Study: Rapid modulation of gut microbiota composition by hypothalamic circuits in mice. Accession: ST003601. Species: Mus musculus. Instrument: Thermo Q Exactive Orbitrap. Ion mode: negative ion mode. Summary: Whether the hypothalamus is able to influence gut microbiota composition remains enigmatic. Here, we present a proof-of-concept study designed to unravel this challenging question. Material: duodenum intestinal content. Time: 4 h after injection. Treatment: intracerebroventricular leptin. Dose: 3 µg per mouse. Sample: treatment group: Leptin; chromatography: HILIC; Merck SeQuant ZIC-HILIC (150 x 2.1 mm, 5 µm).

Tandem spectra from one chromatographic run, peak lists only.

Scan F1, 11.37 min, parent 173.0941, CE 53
strong (>30%): 86.948 103.076 154.949 168.101

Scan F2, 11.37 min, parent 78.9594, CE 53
strong (>30%): 78.960
medium (5-30%): 63.963 68.457 68.903
weak (<5%): 50.836 59.187 61.973

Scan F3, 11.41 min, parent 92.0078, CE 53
strong (>30%): 50.288 50.631 54.358 60.238 75.659

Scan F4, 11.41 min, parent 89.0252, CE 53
strong (>30%): 89.025
weak (<5%): 51.196 54.360 65.323 68.621 71.014 76.073

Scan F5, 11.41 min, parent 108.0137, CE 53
strong (>30%): 63.962
medium (5-30%): 64.970

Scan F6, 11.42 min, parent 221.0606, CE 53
strong (>30%): 91.988 91.993 97.042 163.978 187.090

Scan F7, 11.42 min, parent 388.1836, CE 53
strong (>30%): 60.074 73.041 91.989 91.994 129.104 186.127 242.299 388.185
medium (5-30%): 104.990 266.743

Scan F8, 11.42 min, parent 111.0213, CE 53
strong (>30%): 78.959

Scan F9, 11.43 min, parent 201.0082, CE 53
strong (>30%): 80.966
medium (5-30%): 59.014 187.122

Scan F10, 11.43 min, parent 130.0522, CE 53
strong (>30%): 88.041
medium (5-30%): 91.994
weak (<5%): 51.249 54.479

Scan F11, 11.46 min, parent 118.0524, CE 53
strong (>30%): 72.009 74.025 118.052

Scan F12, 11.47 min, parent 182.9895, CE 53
strong (>30%): 68.996
medium (5-30%): 112.987
